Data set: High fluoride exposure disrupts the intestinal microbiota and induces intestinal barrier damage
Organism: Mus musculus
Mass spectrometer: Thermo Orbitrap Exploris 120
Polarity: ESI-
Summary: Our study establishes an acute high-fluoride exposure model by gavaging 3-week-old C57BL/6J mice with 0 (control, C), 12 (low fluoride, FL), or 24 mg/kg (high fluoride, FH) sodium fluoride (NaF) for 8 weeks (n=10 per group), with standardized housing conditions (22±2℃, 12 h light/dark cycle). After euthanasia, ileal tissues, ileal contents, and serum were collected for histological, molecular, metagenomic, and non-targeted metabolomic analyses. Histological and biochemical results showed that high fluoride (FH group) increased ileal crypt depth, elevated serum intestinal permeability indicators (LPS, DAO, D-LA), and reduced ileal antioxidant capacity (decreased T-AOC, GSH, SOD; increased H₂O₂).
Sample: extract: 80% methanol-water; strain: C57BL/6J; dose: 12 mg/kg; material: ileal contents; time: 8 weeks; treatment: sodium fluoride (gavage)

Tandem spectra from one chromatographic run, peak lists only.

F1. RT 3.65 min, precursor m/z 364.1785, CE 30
BIG PEAKS [above 30% of base peak]: 364.178
SMALL PEAKS [below 10%]: 79.957,80.965,164.071,285.124

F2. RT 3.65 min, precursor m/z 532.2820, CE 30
BIG PEAKS [above 30% of base peak]: 532.279
SMALL PEAKS [below 10%]: 59.032,488.357

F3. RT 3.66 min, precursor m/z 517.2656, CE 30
BIG PEAKS [above 30% of base peak]: 517.266
SMALL PEAKS [below 10%]: 120.012,178.978,200.772,377.969

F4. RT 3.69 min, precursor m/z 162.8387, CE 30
BIG PEAKS [above 30% of base peak]: 162.839
SMALL PEAKS [below 10%]: 59.014,91.055,119.050

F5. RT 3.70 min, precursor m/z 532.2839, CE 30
BIG PEAKS [above 30% of base peak]: 532.278
SMALL PEAKS [below 10%]: 59.032,80.966,232.285,232.920,513.332,514.337

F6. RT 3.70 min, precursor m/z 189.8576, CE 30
BIG PEAKS [above 30% of base peak]: 143.865,172.040
MID-SIZE PEAKS [10-30%]: 189.857
SMALL PEAKS [below 10%]: 61.988,82.869,102.949,129.057,144.046,160.129,161.875,165.068

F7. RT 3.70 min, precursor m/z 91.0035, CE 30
BIG PEAKS [above 30% of base peak]: 44.998

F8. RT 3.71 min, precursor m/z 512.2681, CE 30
BIG PEAKS [above 30% of base peak]: 512.268
MID-SIZE PEAKS [10-30%]: 389.207
SMALL PEAKS [below 10%]: 56.916,56.920,79.957,80.965,113.024,193.035,228.135,258.146,323.780,335.116,336.119,337.114,387.192,410.866,426.111,438.040,482.262,487.315,494.260

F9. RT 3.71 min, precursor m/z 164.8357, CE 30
BIG PEAKS [above 30% of base peak]: 121.029,164.836
MID-SIZE PEAKS [10-30%]: 147.045
SMALL PEAKS [below 10%]: 92.058

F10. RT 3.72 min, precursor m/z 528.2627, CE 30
BIG PEAKS [above 30% of base peak]: 528.262
SMALL PEAKS [below 10%]: 527.285,528.050,528.472

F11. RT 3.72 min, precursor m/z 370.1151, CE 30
BIG PEAKS [above 30% of base peak]: 245.036,246.039,370.115
MID-SIZE PEAKS [10-30%]: 290.111
SMALL PEAKS [below 10%]: 79.957,162.023,247.033,260.100,289.107,334.112

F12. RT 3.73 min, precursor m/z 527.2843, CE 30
BIG PEAKS [above 30% of base peak]: 527.286
SMALL PEAKS [below 10%]: 80.966,113.025,124.008,127.148,152.996,384.187,481.232,481.315,490.284

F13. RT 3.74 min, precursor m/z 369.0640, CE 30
BIG PEAKS [above 30% of base peak]: 245.035
MID-SIZE PEAKS [10-30%]: 289.107,369.062
SMALL PEAKS [below 10%]: 79.957

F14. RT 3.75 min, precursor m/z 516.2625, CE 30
BIG PEAKS [above 30% of base peak]: 122.975,516.269
MID-SIZE PEAKS [10-30%]: 498.252

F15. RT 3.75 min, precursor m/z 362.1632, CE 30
BIG PEAKS [above 30% of base peak]: 362.163
SMALL PEAKS [below 10%]: 79.957,80.965,124.007,154.026,160.842,197.032,202.928,203.917,231.013,243.090,247.006,274.108,290.996,318.135

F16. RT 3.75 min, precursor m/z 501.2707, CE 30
BIG PEAKS [above 30% of base peak]: 501.273
SMALL PEAKS [below 10%]: 61.988,79.957,80.965,90.083,125.873,170.036,184.089,222.176,455.272

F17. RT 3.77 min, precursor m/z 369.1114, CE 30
BIG PEAKS [above 30% of base peak]: 80.965,247.032,291.171
MID-SIZE PEAKS [10-30%]: 79.957,245.036,245.166,246.039
SMALL PEAKS [below 10%]: 81.953,96.960,124.076,165.104,247.180,289.108,289.154,291.112,326.080,341.101

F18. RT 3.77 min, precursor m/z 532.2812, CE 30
BIG PEAKS [above 30% of base peak]: 532.279
SMALL PEAKS [below 10%]: 59.032,80.965

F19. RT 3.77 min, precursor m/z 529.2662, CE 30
BIG PEAKS [above 30% of base peak]: 529.265
SMALL PEAKS [below 10%]: 58.921,80.965,122.976,124.973,154.063,223.133,261.116,299.170,483.333

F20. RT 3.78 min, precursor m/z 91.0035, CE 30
BIG PEAKS [above 30% of base peak]: 44.998

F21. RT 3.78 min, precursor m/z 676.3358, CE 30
BIG PEAKS [above 30% of base peak]: 676.335
SMALL PEAKS [below 10%]: 75.150,80.965

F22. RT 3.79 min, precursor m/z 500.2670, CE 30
BIG PEAKS [above 30% of base peak]: 500.266
SMALL PEAKS [below 10%]: 500.074,500.113,500.421,500.460

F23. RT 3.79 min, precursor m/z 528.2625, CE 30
BIG PEAKS [above 30% of base peak]: 528.261
SMALL PEAKS [below 10%]: 528.052,528.094,528.429,528.470

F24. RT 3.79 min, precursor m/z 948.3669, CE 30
BIG PEAKS [above 30% of base peak]: 500.266
SMALL PEAKS [below 10%]: 501.269

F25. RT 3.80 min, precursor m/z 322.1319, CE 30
BIG PEAKS [above 30% of base peak]: 322.132
SMALL PEAKS [below 10%]: 79.957,80.965,108.004,116.035,124.007,130.118,274.112

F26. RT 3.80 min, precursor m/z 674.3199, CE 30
BIG PEAKS [above 30% of base peak]: 674.320
SMALL PEAKS [below 10%]: 74.926

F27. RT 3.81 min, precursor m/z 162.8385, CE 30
BIG PEAKS [above 30% of base peak]: 162.839
SMALL PEAKS [below 10%]: 59.014,91.055,119.050

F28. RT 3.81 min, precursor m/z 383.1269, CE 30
BIG PEAKS [above 30% of base peak]: 124.077,257.165,259.177
MID-SIZE PEAKS [10-30%]: 80.965,82.961,258.169
SMALL PEAKS [below 10%]: 79.957,81.953,122.061,124.007,125.080,134.097,261.049

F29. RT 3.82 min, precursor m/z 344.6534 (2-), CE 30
BIG PEAKS [above 30% of base peak]: 344.653,514.283
MID-SIZE PEAKS [10-30%]: 75.009,85.029,113.024,515.286,614.298
SMALL PEAKS [below 10%]: 79.957,80.965,101.024,120.013,323.150,348.634,456.641,513.270,529.269,542.271,615.297

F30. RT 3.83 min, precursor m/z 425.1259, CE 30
BIG PEAKS [above 30% of base peak]: 345.170,425.126
MID-SIZE PEAKS [10-30%]: 79.957
SMALL PEAKS [below 10%]: 59.014,80.965,96.960,120.012,154.026,197.030,227.140,237.254,263.151,307.140,345.116,345.211

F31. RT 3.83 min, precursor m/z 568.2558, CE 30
BIG PEAKS [above 30% of base peak]: 500.267
SMALL PEAKS [below 10%]: 501.272

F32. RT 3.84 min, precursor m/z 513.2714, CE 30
BIG PEAKS [above 30% of base peak]: 513.270
SMALL PEAKS [below 10%]: 56.920,57.031

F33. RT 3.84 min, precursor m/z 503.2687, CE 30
BIG PEAKS [above 30% of base peak]: 503.274
SMALL PEAKS [below 10%]: 55.916,55.920,96.960

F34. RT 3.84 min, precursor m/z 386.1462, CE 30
BIG PEAKS [above 30% of base peak]: 260.184,386.146
MID-SIZE PEAKS [10-30%]: 80.965,259.181
SMALL PEAKS [below 10%]: 124.007,124.077,134.097,135.101,258.167

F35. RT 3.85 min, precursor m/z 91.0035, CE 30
BIG PEAKS [above 30% of base peak]: 44.998

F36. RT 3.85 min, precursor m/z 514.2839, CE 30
BIG PEAKS [above 30% of base peak]: 514.280
SMALL PEAKS [below 10%]: 513.271,514.074,514.482

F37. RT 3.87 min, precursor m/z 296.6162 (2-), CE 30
BIG PEAKS [above 30% of base peak]: 296.616
SMALL PEAKS [below 10%]: 71.014,73.029,76.303,79.957,80.965,85.029,93.151,96.960,101.024,115.040,160.815,163.061,169.597,227.316,299.990,495.270,496.274,497.280,511.264,512.253,580.113

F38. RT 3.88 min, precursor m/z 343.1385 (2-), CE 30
BIG PEAKS [above 30% of base peak]: 163.061,297.133
MID-SIZE PEAKS [10-30%]: 73.029,80.965,85.029,101.024,147.118,325.201,512.265
SMALL PEAKS [below 10%]: 75.008,77.787,87.045,120.996,131.034,141.605,171.102,584.326,618.971

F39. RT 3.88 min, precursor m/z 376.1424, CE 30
BIG PEAKS [above 30% of base peak]: 124.007,332.153,376.140

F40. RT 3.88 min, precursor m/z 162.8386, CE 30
BIG PEAKS [above 30% of base peak]: 162.839
SMALL PEAKS [below 10%]: 85.029,91.055,119.050

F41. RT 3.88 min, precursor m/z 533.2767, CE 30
BIG PEAKS [above 30% of base peak]: 533.280
SMALL PEAKS [below 10%]: 59.143,59.255

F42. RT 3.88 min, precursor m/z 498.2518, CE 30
BIG PEAKS [above 30% of base peak]: 498.251
SMALL PEAKS [below 10%]: 294.161,338.150,434.186

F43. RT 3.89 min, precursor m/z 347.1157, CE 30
BIG PEAKS [above 30% of base peak]: 80.965,347.116
MID-SIZE PEAKS [10-30%]: 221.153
SMALL PEAKS [below 10%]: 79.958,115.040,124.007,155.071,237.150,239.139,265.144,273.170,332.329,336.179,343.356

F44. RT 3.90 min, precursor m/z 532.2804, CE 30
BIG PEAKS [above 30% of base peak]: 532.279
SMALL PEAKS [below 10%]: 59.032

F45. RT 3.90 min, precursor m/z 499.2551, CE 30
BIG PEAKS [above 30% of base peak]: 499.254
SMALL PEAKS [below 10%]: 453.248

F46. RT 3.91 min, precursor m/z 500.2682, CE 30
BIG PEAKS [above 30% of base peak]: 500.264
SMALL PEAKS [below 10%]: 55.586

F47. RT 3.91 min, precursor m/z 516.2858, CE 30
BIG PEAKS [above 30% of base peak]: 516.284
SMALL PEAKS [below 10%]: 57.366,124.007

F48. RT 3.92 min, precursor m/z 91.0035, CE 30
BIG PEAKS [above 30% of base peak]: 44.998

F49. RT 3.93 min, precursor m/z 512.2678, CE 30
BIG PEAKS [above 30% of base peak]: 512.266
SMALL PEAKS [below 10%]: 56.920

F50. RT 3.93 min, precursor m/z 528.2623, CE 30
BIG PEAKS [above 30% of base peak]: 528.262
SMALL PEAKS [below 10%]: 166.017

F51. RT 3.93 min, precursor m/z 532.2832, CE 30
BIG PEAKS [above 30% of base peak]: 532.279
SMALL PEAKS [below 10%]: 59.032,80.965,145.098

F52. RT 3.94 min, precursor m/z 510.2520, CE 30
BIG PEAKS [above 30% of base peak]: 510.251
SMALL PEAKS [below 10%]: 56.696

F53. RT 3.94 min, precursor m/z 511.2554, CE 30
BIG PEAKS [above 30% of base peak]: 511.255
SMALL PEAKS [below 10%]: 56.920,79.957,80.965,87.008,152.994,283.265,367.356

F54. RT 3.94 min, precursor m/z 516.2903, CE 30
BIG PEAKS [above 30% of base peak]: 516.285
SMALL PEAKS [below 10%]: 57.366

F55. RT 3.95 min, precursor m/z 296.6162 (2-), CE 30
BIG PEAKS [above 30% of base peak]: 296.616
SMALL PEAKS [below 10%]: 79.957,80.965,96.960,163.060,227.312,253.135,289.484,496.270,497.278

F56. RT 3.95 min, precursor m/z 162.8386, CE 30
BIG PEAKS [above 30% of base peak]: 162.839
SMALL PEAKS [below 10%]: 59.014,91.055,119.050

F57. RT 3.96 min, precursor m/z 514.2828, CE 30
BIG PEAKS [above 30% of base peak]: 514.282
SMALL PEAKS [below 10%]: 514.080,514.442,514.483

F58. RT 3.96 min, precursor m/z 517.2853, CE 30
BIG PEAKS [above 30% of base peak]: 517.286
SMALL PEAKS [below 10%]: 57.477

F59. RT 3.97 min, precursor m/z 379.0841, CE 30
BIG PEAKS [above 30% of base peak]: 379.085
MID-SIZE PEAKS [10-30%]: 124.007,253.134,269.117,299.128
SMALL PEAKS [below 10%]: 79.957,80.965,297.116,315.120,317.210,332.195,334.169,335.172,335.222,343.213,351.216

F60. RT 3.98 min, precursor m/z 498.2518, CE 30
BIG PEAKS [above 30% of base peak]: 498.248
SMALL PEAKS [below 10%]: 80.965,89.024,124.007,406.293

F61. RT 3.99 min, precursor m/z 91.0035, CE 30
BIG PEAKS [above 30% of base peak]: 44.998

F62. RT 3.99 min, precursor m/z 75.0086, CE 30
BIG PEAKS [above 30% of base peak]: 75.009
SMALL PEAKS [below 10%]: 72.993

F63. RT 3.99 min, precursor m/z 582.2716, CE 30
BIG PEAKS [above 30% of base peak]: 514.283
SMALL PEAKS [below 10%]: 515.289
